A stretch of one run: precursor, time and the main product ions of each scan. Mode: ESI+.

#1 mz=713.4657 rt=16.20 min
[[207.2100,10.91] [252.2323,12.66] [285.2567,48.61] [302.2849,26.17] [330.2769,16.85] [348.2902,20.24] [362.3048,29.93] [536.4825,11.25] [537.4834,10.03] [550.4951,14.39] [551.4948,10.12] [554.4924,36.57] [555.4953,19.29] [556.5078,22.78] [568.5079,38.84] [569.5110,20.07] [572.5022,100.00] [573.5052,37.79] [574.5160,48.00] [575.5192,29.22] [586.5180,88.82] [587.5193,39.70]]

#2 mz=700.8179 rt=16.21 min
[[261.2568,2.17] [263.2394,2.32] [279.2674,6.70] [306.2795,8.09] [307.2817,2.87] [321.2787,2.59] [348.2949,3.33] [395.2536,3.60] [402.2757,2.13] [420.2855,3.41] [554.4905,3.83] [559.5076,100.00] [560.5106,44.29] [561.5134,10.76] [562.5143,3.41] [572.5038,8.05] [573.5046,3.99] [688.5250,2.25]]

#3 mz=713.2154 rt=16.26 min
[[207.2114,20.28] [252.2326,20.08] [285.2575,25.88] [286.2615,14.67] [302.2837,24.90] [304.2993,22.88] [348.2890,27.12] [362.3057,14.28] [536.4827,18.24] [554.4901,54.64] [555.4984,16.50] [556.5071,27.03] [559.5062,18.33] [560.5123,16.50] [568.5050,43.14] [569.5073,24.71] [572.5023,100.00] [573.5080,33.98] [574.5173,49.32] [575.5228,13.61] [586.5178,82.03] [587.5217,40.92]]

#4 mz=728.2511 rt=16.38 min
[[207.2102,5.95] [266.2477,6.49] [285.2574,18.29] [286.2599,6.64] [292.2638,7.44] [302.2828,17.03] [344.2958,5.23] [362.3045,17.90] [363.3085,5.30] [364.3193,7.18] [550.4973,15.19] [551.5006,9.47] [552.5094,5.50] [568.5073,39.62] [569.5094,24.16] [570.5225,17.07] [571.5231,9.23] [586.5181,100.00] [587.5208,46.73] [588.5312,47.41] [589.5358,18.55] [648.4804,6.26]]

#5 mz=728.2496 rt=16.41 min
[[266.2476,5.38] [285.2564,18.55] [286.2633,4.46] [292.2630,4.61] [302.2843,8.54] [344.2939,4.09] [362.3034,13.00] [363.3075,4.73] [364.3186,5.53] [550.4958,11.40] [551.4983,6.76] [552.5104,4.06] [568.5076,33.33] [569.5099,19.30] [570.5225,13.77] [571.5242,5.10] [586.5179,100.00] [587.5211,43.24] [588.5326,33.74] [589.5349,11.61] [590.5370,5.62] [666.4865,4.70]]

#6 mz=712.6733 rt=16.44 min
[[259.2434,8.84] [278.2486,9.69] [285.2577,37.26] [302.2845,19.84] [303.2889,10.89] [304.3031,11.36] [348.2903,15.27] [362.3071,22.44] [536.4828,12.85] [538.4979,13.68] [550.4972,20.76] [554.4894,26.25] [555.4961,15.92] [556.5049,24.77] [568.5072,52.05] [569.5099,19.92] [572.5024,76.71] [573.5054,48.88] [574.5172,38.55] [586.5193,100.00] [587.5221,49.34] [588.5227,9.96]]

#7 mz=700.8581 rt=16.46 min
[[279.2675,6.50] [306.2806,8.96] [395.2584,2.50] [438.2934,3.50] [558.5126,2.15] [559.5073,100.00] [560.5100,37.35] [561.5112,10.16] [562.5193,2.58] [572.5040,4.54] [573.5063,3.34] [574.3685,2.04] [636.5335,2.11] [660.5348,4.61] [661.5322,3.65] [688.5238,3.58]]

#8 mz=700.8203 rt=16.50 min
[[261.2571,3.96] [263.2350,2.56] [279.2693,7.30] [306.2779,9.91] [321.2818,3.48] [348.2853,3.48] [395.2589,4.21] [396.2607,3.05] [559.5082,100.00] [559.6175,3.53] [560.5112,45.90] [561.5121,17.11] [562.5192,3.82] [572.5045,5.80] [573.5127,5.51] [617.4888,4.40] [660.5278,3.72]]

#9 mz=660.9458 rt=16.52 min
[[151.1501,6.25] [167.1791,5.32] [173.0214,9.61] [235.2420,6.16] [261.2572,7.93] [262.2621,6.53] [263.2725,8.95] [279.2685,33.11] [281.2828,7.56] [282.2873,5.13] [377.2445,5.78] [395.2541,24.82] [396.2593,12.13] [519.5168,5.88] [520.5184,6.25] [521.4910,22.39] [522.4982,8.86] [615.4839,4.94] [617.4886,100.00] [618.4918,28.08] [619.4979,6.06] [636.5267,4.76]]

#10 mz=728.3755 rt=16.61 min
[[207.2100,6.02] [266.2469,8.87] [285.2580,17.14] [286.2608,7.27] [302.2851,19.98] [304.2994,7.98] [344.2929,7.98] [362.3051,17.96] [363.3085,8.91] [364.3192,7.27] [550.4957,11.65] [552.5150,6.13] [568.5077,31.57] [569.5109,19.63] [570.5231,26.07] [571.5263,9.97] [586.5187,100.00] [587.5219,45.24] [588.5320,65.28] [589.5369,14.75] [660.5331,6.38] [709.5215,6.70]]

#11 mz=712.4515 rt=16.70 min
[[252.2297,12.88] [285.2577,28.42] [286.2600,10.50] [302.2849,23.49] [304.2994,14.11] [330.2813,13.60] [348.2888,15.14] [362.3030,17.30] [536.4791,14.32] [538.4996,10.92] [550.4970,11.94] [551.5012,11.12] [554.4927,29.98] [555.4970,11.74] [556.5077,15.25] [568.5089,29.57] [569.5092,25.22] [572.5033,56.64] [573.5064,19.78] [574.5164,36.57] [586.5170,100.00] [587.5215,45.73]]

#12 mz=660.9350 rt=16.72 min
[[167.1815,6.40] [173.0215,7.69] [177.1625,5.60] [180.0428,6.03] [221.2259,5.41] [235.2421,5.23] [257.2465,6.03] [261.2571,18.95] [263.2724,6.46] [279.2685,34.57] [280.2715,6.46] [281.2864,9.22] [297.2797,10.09] [299.2923,6.89] [395.2546,31.91] [396.2567,8.73] [521.4913,14.21] [617.4883,100.00] [618.4922,42.68] [619.4949,12.73] [620.5031,4.18] [636.5291,5.91]]

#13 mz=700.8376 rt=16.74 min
[[261.2592,5.59] [279.2686,3.38] [306.2797,10.84] [307.2807,3.19] [438.2957,3.83] [536.4789,2.70] [554.4955,4.71] [558.8513,4.51] [559.5078,100.00] [560.5104,47.88] [561.5139,8.92] [562.5212,5.10] [572.5011,5.44] [573.5069,2.65] [574.5119,3.34]]

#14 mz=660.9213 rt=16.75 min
[[173.0201,6.35] [179.1797,6.16] [180.0433,5.73] [235.2409,6.65] [261.2574,11.27] [263.2727,15.10] [279.2685,25.68] [280.2708,12.57] [281.2850,5.73] [297.2762,7.27] [377.2450,7.03] [395.2551,30.57] [396.2580,10.66] [519.5084,5.42] [521.4915,13.24] [522.5013,6.22] [537.3353,8.44] [617.4889,100.00] [618.4932,37.08] [619.4957,13.00] [636.5264,7.15] [650.4067,4.75]]

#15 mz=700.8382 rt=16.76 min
[[223.2088,3.80] [261.2568,3.80] [279.2650,5.31] [302.2870,3.25] [306.2794,8.97] [321.2804,2.47] [395.2602,4.21] [559.5079,100.00] [560.5104,37.28] [561.5145,11.99] [562.5222,3.25] [572.5062,5.31] [573.5142,2.88] [617.4924,5.12]]

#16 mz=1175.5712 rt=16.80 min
[[180.0392,1.15] [261.2610,2.16] [279.2668,6.02] [280.2705,1.62] [281.2811,1.52] [395.2555,2.96] [396.2537,2.61] [497.3440,1.62] [519.5167,1.95] [521.4925,2.08] [522.4955,1.13] [617.4893,43.26] [618.4915,18.66] [619.4944,4.67] [620.4956,1.25] [660.5319,100.00] [660.6923,1.29] [660.7163,1.60] [660.9604,1.54] [661.5358,41.55] [662.5379,11.24] [663.5403,2.12]]

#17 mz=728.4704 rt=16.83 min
[[207.2121,7.14] [266.2467,8.20] [285.2574,28.27] [292.2636,12.41] [302.2834,16.56] [304.2987,14.44] [362.3054,27.39] [363.3088,10.19] [550.4968,16.80] [551.5009,8.33] [552.5118,12.41] [568.5063,49.05] [569.5095,24.15] [570.5220,31.71] [571.5233,17.15] [586.5182,100.00] [587.5200,38.50] [588.5325,94.97] [589.5367,34.25] [590.5438,10.28] [660.5322,9.12] [661.5341,6.96]]

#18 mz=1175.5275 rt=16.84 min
[[279.2679,5.53] [280.2728,3.10] [281.2819,4.91] [364.3069,2.69] [395.2555,7.39] [521.4875,6.71] [586.5173,3.82] [587.5188,3.98] [588.5302,4.34] [617.4879,49.27] [618.4918,24.90] [619.4919,6.56] [636.5157,3.36] [660.5317,100.00] [661.5349,67.58] [662.5371,11.26] [663.5435,2.89]]

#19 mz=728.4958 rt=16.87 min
[[207.2108,10.29] [285.2582,22.73] [286.2600,5.73] [292.2665,6.43] [302.2836,13.10] [304.3007,11.96] [344.2926,7.04] [362.3043,22.36] [363.3078,5.77] [550.4973,14.88] [552.5043,10.08] [568.5079,42.99] [569.5115,16.06] [570.5219,46.90] [571.5251,12.93] [586.5180,100.00] [587.5225,48.97] [588.5321,73.10] [589.5362,29.64] [590.5438,5.65] [660.5323,10.66] [661.5341,8.54]]

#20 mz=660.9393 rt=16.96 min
[[165.1631,5.39] [173.0227,8.79] [180.0422,4.66] [221.2262,5.34] [223.2413,4.50] [261.2588,8.06] [263.2753,5.39] [279.1340,4.61] [279.2674,30.88] [280.2709,6.17] [281.2826,11.30] [297.2799,12.14] [377.2490,3.92] [395.2558,29.30] [396.2589,5.86] [519.5109,8.74] [521.4943,4.92] [522.4937,6.02] [617.4893,100.00] [618.4934,39.62] [619.4958,6.96] [657.4504,4.66]]

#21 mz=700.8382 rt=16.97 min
[[261.2563,6.99] [279.2689,3.96] [280.2722,2.75] [306.2793,7.43] [309.2818,2.60] [310.2790,2.56] [395.2549,2.94] [554.4935,3.52] [556.5070,2.94] [559.5070,100.00] [560.5107,32.03] [561.5136,5.45] [562.5125,4.39] [572.5050,3.81] [574.5131,2.70] [617.4916,6.03] [618.4922,3.13]]

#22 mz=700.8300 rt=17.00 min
[[261.2539,3.58] [279.2690,11.54] [280.2658,4.20] [306.2798,11.41] [310.2825,3.33] [395.2551,5.37] [438.2954,6.23] [555.4954,3.15] [559.5068,100.00] [560.5117,47.07] [561.5187,19.74] [562.5142,5.06] [572.4989,4.69] [573.5031,4.38] [575.5184,3.33] [617.4879,4.01]]

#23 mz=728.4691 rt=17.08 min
[[207.2117,9.95] [266.2466,7.64] [285.2573,27.76] [292.2638,10.89] [302.2837,15.42] [304.2978,18.40] [362.3043,25.27] [364.3216,8.81] [550.4963,15.55] [552.5119,10.85] [568.5069,57.57] [569.5115,25.54] [570.5225,35.18] [571.5267,12.16] [586.5178,100.00] [587.5215,48.63] [588.5316,80.52] [589.5357,41.02] [590.5429,7.19] [660.5334,19.43] [661.5334,6.78] [709.5251,7.91]]

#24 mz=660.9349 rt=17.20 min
[[173.0201,6.76] [180.0430,6.08] [221.2270,6.76] [235.2408,4.26] [261.2585,9.80] [263.2726,13.09] [279.2684,37.60] [280.2744,9.56] [281.2816,4.32] [297.2770,11.27] [298.2815,3.38] [377.2457,8.97] [395.2555,32.45] [396.2609,4.12] [397.2631,5.10] [420.2838,3.48] [519.5114,7.01] [521.4931,7.89] [617.4899,100.00] [618.4933,32.93] [619.4916,8.33] [637.5320,4.26]]

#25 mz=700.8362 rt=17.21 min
[[261.2556,4.40] [279.2679,8.25] [285.2575,4.81] [306.2794,10.94] [307.2833,2.78] [359.3085,3.24] [554.4948,3.49] [557.5042,2.78] [559.5078,100.00] [560.5090,35.79] [561.5162,6.84] [562.5225,4.10] [563.5266,2.63] [572.5035,9.62] [573.5020,4.96] [618.4987,2.89] [659.9746,3.14] [660.5366,4.00]]

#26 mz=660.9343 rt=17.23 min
[[173.0197,9.26] [180.0411,4.58] [223.2428,3.88] [235.2395,7.76] [261.2567,15.43] [263.2735,13.34] [279.2687,40.67] [280.2723,11.10] [281.2844,5.23] [282.2893,4.13] [297.2794,12.60] [377.2426,7.32] [395.2546,34.45] [396.2564,7.51] [519.5186,8.26] [520.5146,4.73] [521.4918,8.91] [522.4927,4.83] [617.4893,100.00] [618.4921,39.87] [619.4949,6.22] [620.5005,3.88]]

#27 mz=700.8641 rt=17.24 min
[[261.2566,3.52] [279.2678,6.79] [285.2538,4.11] [306.2800,11.68] [395.2536,4.04] [556.5078,3.72] [559.5080,100.00] [560.5101,44.24] [561.5166,11.16] [562.5245,6.07] [572.5042,5.74] [573.5024,6.00] [574.5155,4.83] [578.9575,4.63] [617.4901,10.11] [618.4889,6.79] [661.5350,3.59]]

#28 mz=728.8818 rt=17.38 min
[[266.2488,9.72] [285.2585,22.27] [292.2621,7.76] [302.2829,13.04] [304.2987,19.43] [344.2947,8.98] [362.3057,25.44] [363.3068,9.86] [364.3200,10.11] [524.5140,7.28] [550.4976,15.19] [551.5010,10.69] [552.5104,10.64] [568.5078,31.79] [569.5142,18.36] [570.5225,40.19] [571.5251,27.29] [586.5186,76.32] [587.5201,39.16] [588.5327,100.00] [589.5366,39.26] [590.5450,9.81]]

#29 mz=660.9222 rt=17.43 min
[[173.0223,11.90] [179.1779,3.59] [180.0427,3.98] [221.2256,5.15] [253.2491,3.98] [261.2586,10.78] [263.2730,12.90] [279.2684,39.79] [280.2724,4.54] [281.2829,6.41] [297.2770,13.21] [298.2838,3.38] [341.3081,4.50] [377.2456,4.81] [387.2759,4.89] [395.2550,32.42] [396.2590,9.70] [521.4916,6.02] [617.4895,100.00] [618.4934,40.38] [619.4951,8.79] [650.5057,3.72]]

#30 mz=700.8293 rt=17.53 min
[[279.2691,7.37] [280.2649,3.95] [306.2782,8.84] [395.2560,5.43] [438.2918,4.81] [559.5067,100.00] [559.6788,4.26] [560.5097,47.05] [561.5176,16.52] [562.5231,4.42] [573.5063,7.06] [576.5188,4.81]]

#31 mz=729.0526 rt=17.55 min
[[285.2572,12.35] [287.2699,7.69] [302.2842,12.35] [304.3008,16.86] [344.2942,12.25] [362.2458,6.89] [362.3042,24.55] [363.3054,9.55] [364.3178,11.24] [550.4967,6.89] [551.4977,11.03] [552.5096,12.41] [568.5054,28.47] [569.5083,18.19] [570.5231,45.43] [571.5248,18.66] [586.5183,61.28] [587.5218,23.60] [588.5333,100.00] [589.5371,43.70] [590.5404,13.46] [660.5325,7.90]]

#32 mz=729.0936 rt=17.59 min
[[266.2481,9.98] [285.2568,21.58] [292.2644,8.81] [302.2841,14.47] [304.2995,16.16] [344.2957,10.74] [362.3058,31.45] [550.4998,8.40] [551.5006,9.16] [552.5127,12.95] [568.5070,31.03] [569.5109,17.27] [570.5212,41.48] [571.5253,16.39] [586.5180,58.35] [587.5209,28.47] [588.5328,100.00] [589.5378,41.60] [590.5437,12.89] [596.4451,10.44] [660.5308,19.37] [661.5322,9.74]]

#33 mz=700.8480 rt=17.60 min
[[221.2265,5.34] [263.2342,5.49] [279.2668,12.56] [304.2990,3.84] [306.2799,5.49] [395.2549,3.99] [438.3030,3.84] [559.5070,100.00] [560.5120,48.56] [561.5142,12.33] [562.5135,5.49] [573.5135,6.02] [586.5163,6.54] [587.5249,5.26] [588.5314,11.13]]

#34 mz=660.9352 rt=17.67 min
[[165.1653,5.84] [173.0207,6.86] [180.0409,7.31] [221.2262,5.13] [253.2520,4.55] [261.2584,16.55] [263.2746,13.28] [279.2680,44.78] [280.2730,7.89] [281.2833,14.17] [297.2769,11.99] [395.2545,28.66] [396.2593,8.15] [519.5118,6.22] [521.4894,8.98] [539.8174,4.30] [617.4890,100.00] [618.4942,32.64] [619.4994,13.85] [635.5152,4.23] [636.5286,15.01] [650.5096,4.30]]

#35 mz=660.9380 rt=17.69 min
[[173.0208,11.75] [180.0409,4.94] [193.1967,5.16] [195.1750,6.14] [210.1905,5.62] [253.2525,5.46] [261.2574,16.61] [262.2594,8.61] [263.2722,14.97] [279.2683,45.14] [280.2709,8.76] [281.2841,10.93] [297.2787,8.16] [298.2807,5.39] [358.7251,5.24] [395.2555,23.35] [396.2601,11.53] [521.4914,10.11] [617.4875,100.00] [618.4916,62.79] [619.4984,18.71] [636.5362,5.16]]

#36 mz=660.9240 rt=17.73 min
[[173.0211,9.26] [177.1619,6.23] [180.0430,7.57] [221.2249,5.79] [235.2424,6.68] [253.2526,6.95] [261.2585,11.13] [263.2728,22.71] [279.2686,38.01] [280.2732,10.51] [281.2835,19.59] [297.2800,7.39] [315.2930,8.01] [358.7220,5.79] [369.2333,7.21] [395.2542,44.07] [396.2599,8.55] [519.5118,7.39] [521.4911,12.47] [617.4893,100.00] [618.4926,47.90] [619.4958,19.14]]

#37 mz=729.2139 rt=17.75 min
[[207.2102,7.98] [285.2566,13.35] [302.2837,16.76] [304.2988,26.59] [305.3055,5.90] [344.2958,6.48] [362.3044,17.98] [363.3105,6.53] [364.3185,7.98] [550.4962,12.02] [552.5122,16.42] [553.5179,7.05] [568.5078,21.33] [569.5127,13.93] [570.5217,54.00] [571.5261,21.68] [586.5181,39.82] [587.5206,30.69] [588.5331,100.00] [589.5369,37.57] [590.5410,14.51] [711.5378,6.36]]

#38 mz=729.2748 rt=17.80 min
[[285.2580,12.70] [286.2652,6.88] [302.2836,14.37] [304.2994,20.97] [362.3068,19.04] [364.3200,15.30] [552.5120,7.42] [568.5085,21.78] [569.5103,7.42] [570.5237,44.02] [571.5272,26.51] [572.5294,10.49] [586.5164,48.17] [587.5217,21.70] [588.5330,100.00] [589.5381,48.49] [590.5402,9.89] [660.5303,13.76] [661.5348,8.42] [666.4874,7.15] [668.5003,6.74] [686.5463,8.48]]

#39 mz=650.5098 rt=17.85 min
[[267.2746,5.08] [268.2661,6.97] [285.2763,4.47] [383.2569,8.64] [384.2593,4.24] [509.4928,100.00] [510.4962,33.94] [511.5005,11.06] [588.5402,3.94] [650.5023,4.85]]

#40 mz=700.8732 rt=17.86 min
[[279.2681,7.90] [281.2648,6.61] [306.2794,6.76] [395.2567,4.71] [509.4930,4.94] [556.9509,5.09] [559.5073,100.00] [560.5087,42.26] [561.5190,10.86] [562.5263,7.14] [563.5010,5.40] [564.5049,4.48]]

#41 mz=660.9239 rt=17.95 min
[[153.1695,5.96] [173.0207,10.89] [180.0430,10.72] [221.2272,14.78] [235.2418,7.09] [261.2570,13.05] [263.2753,6.65] [279.2680,47.63] [280.2684,10.89] [281.2842,14.61] [297.2793,11.15] [313.2735,8.29] [358.7341,5.79] [377.2454,10.72] [395.2534,31.81] [396.2582,9.85] [519.5132,5.53] [521.4944,9.42] [617.4894,100.00] [618.4931,37.87] [619.4940,13.66] [636.5251,6.22]]

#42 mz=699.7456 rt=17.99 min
[[279.2664,7.50] [306.2808,9.20] [554.4883,9.38] [557.4936,18.84] [558.4951,10.80] [559.5065,100.00] [560.5121,31.79] [561.5112,12.59] [562.5282,7.86] [563.4987,11.07] [572.5045,7.23] [634.5172,7.59] [660.5279,15.71] [661.5356,13.04] [686.5488,10.98] [688.5178,5.00] [690.5004,5.27]]

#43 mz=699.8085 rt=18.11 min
[[279.2677,9.61] [280.2652,6.73] [306.2811,11.49] [312.3018,6.83] [321.2861,5.64] [413.2668,5.74] [542.5271,5.05] [557.4921,20.50] [558.4976,17.92] [559.5067,100.00] [560.5097,35.35] [561.5221,16.24] [562.5304,7.53] [563.4968,14.95]]

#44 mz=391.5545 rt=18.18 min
[[149.0242,100.00] [150.0284,7.87] [167.0342,15.48]]

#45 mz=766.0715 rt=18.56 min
[[269.2825,8.40] [357.3238,9.19] [561.5107,100.00] [562.5161,57.24] [563.5187,11.73]]

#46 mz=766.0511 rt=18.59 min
[[357.3244,8.43] [383.3653,6.96] [561.5129,100.00] [562.5157,39.82] [563.5220,13.43] [622.5150,11.97] [623.5133,12.22] [636.5081,7.33] [636.5306,7.57] [648.5325,11.23] [649.5283,6.84] [660.5323,19.05] [661.5346,11.48] [686.5409,8.79] [701.5385,9.40] [709.4540,7.08] [766.0510,7.45]]

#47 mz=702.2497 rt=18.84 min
[[223.0632,24.85] [267.0003,18.10] [281.0513,32.96] [297.0816,20.84] [304.2981,9.92] [341.0166,35.30] [342.0170,10.99] [343.0156,10.68] [355.0698,100.00] [356.0701,18.86] [357.0677,21.29] [371.1007,34.77] [372.1009,13.49] [429.0878,34.91] [445.1177,15.76] [559.5068,43.26] [560.5112,31.52] [560.5372,22.73] [561.5225,28.78] [562.5255,10.15] [563.5011,11.14] [648.5300,12.65]]

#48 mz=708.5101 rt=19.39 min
[[495.2645,43.04] [496.2673,16.20] [551.3267,81.79] [552.3325,26.76] [552.4772,4.43] [553.3360,6.04] [570.4882,4.11] [607.3890,91.46] [608.3932,39.72] [609.3969,7.42] [663.4528,100.00] [664.4555,48.44] [665.4580,13.45]]

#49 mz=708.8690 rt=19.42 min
[[262.2529,3.08] [439.2002,5.83] [495.2648,40.06] [496.2671,11.34] [497.2772,3.83] [551.3279,79.00] [552.3307,30.88] [552.4760,4.37] [553.3334,7.61] [607.3900,82.57] [608.3915,42.87] [609.3974,9.23] [610.3981,3.51] [648.5312,3.29] [663.4521,100.00] [664.4559,41.26] [665.4586,12.48] [666.4601,5.99] [680.4748,2.92] [688.9975,3.73]]

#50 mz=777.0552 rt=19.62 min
[[223.0641,31.27] [224.0641,7.97] [266.9991,19.31] [281.0515,39.11] [282.0520,14.98] [283.0484,8.18] [297.0819,14.84] [341.0178,52.78] [342.0203,17.32] [343.0161,12.78] [355.0694,100.00] [356.0699,39.94] [357.0664,28.52] [359.0272,7.97] [371.1001,62.74] [372.1024,10.72] [373.0996,8.45] [429.0878,36.16] [430.0898,18.42] [431.0885,13.40] [445.1199,14.29] [447.1149,8.11]]

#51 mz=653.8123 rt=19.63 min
[[509.4933,79.10] [651.4704,100.00]]

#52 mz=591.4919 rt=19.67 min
[[491.4044,5.85] [505.4296,4.79] [589.4493,4.79] [589.4778,5.44] [591.4944,100.00]]

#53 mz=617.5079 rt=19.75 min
[[585.6826,4.17] [615.4945,25.20] [617.5092,100.00]]

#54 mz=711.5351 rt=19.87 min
[[267.1200,2.01] [551.3304,2.20] [561.5184,2.47] [572.4969,2.01] [663.4554,2.17] [666.4898,2.09] [711.5368,100.00]]

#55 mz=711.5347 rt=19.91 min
[[257.0419,2.38] [324.2974,5.25] [570.4862,2.00] [572.5035,3.78] [574.5513,2.57] [607.3912,2.42] [663.4497,2.79] [664.4557,2.60] [665.4854,3.17] [711.5367,100.00]]

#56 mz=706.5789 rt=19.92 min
[[233.1765,9.58] [265.2510,5.49] [323.2941,100.00] [324.2994,23.46] [495.2595,6.89] [562.5190,14.64] [563.5364,8.40] [607.3845,9.04] [663.4450,7.97] [666.4899,6.03] [704.5520,6.14]]

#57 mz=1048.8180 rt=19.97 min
[[216.7848,3.13] [291.2696,4.34] [309.2782,100.00] [310.2824,26.12] [311.2841,4.01] [335.2940,4.56] [353.3047,5.06] [441.3533,7.53] [541.4668,3.52] [636.5320,2.97] [637.5347,3.52] [776.5480,4.29] [779.4261,3.90] [809.3082,3.52] [818.1299,3.63] [838.9383,3.52] [882.1096,3.46] [947.6947,3.90] [981.6935,4.73] [1029.7035,3.24] [1044.7704,3.19] [1048.8247,37.16]]

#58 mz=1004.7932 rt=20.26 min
[[309.2782,100.00] [310.2818,24.74] [311.2853,5.33] [337.3071,3.38] [353.3049,2.61] [354.3005,2.66] [634.8367,3.89] [737.8973,3.23] [769.5858,3.18] [859.7847,3.28] [1000.7280,7.64] [1001.7300,4.56] [1002.7313,4.05] [1004.7953,25.88]]

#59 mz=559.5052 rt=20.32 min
[[287.2731,5.41] [304.2977,5.93] [365.2586,10.51] [366.2644,7.28] [559.5047,100.00]]

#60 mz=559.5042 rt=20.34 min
[[365.2581,5.24] [366.2632,4.60] [557.3690,4.36] [559.5056,100.00]]

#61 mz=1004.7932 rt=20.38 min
[[291.2655,2.99] [309.1781,3.17] [309.2779,100.00] [310.2816,29.88] [311.2842,3.05] [353.3043,3.29] [441.3604,3.46] [559.5045,11.09] [560.5115,6.87] [994.2695,3.58] [1000.7278,3.17] [1001.6915,4.58] [1001.7307,9.27] [1002.7236,6.69] [1004.7971,29.52]]

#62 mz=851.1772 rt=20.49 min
[[223.0639,19.23] [267.0000,12.17] [281.0502,34.03] [282.0498,16.98] [297.0795,11.40] [341.0180,37.67] [342.0183,9.53] [343.0184,12.71] [355.0689,100.00] [356.0698,31.86] [357.0677,12.02] [358.0687,9.53] [371.1006,50.15] [372.1023,21.47] [415.0358,8.84] [429.0870,39.06] [445.1199,20.15] [446.1172,8.37] [447.1211,8.76] [559.5032,14.42] [575.5025,7.60] [636.5299,9.69]]

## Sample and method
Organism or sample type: Sorangium cellulosum
Instrument: maXis 4G
Study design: Method development for SPL-MS2, a data acquisition approach for LC-MS2 of myxobacterial extracts, compared with standard auto-MS2. Two Sorangium cellulosum strains were grown in several media, and extracts pooled from three biological replicates were measured in technical triplicate, together with medium blanks.
Sample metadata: strain: So ce38; method: auto-MS2; extract: culture extract; medium: H medium
Project: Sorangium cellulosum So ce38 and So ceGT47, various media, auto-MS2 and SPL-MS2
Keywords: myxobacteria, Sorangium cellulosum, SPL-MS2
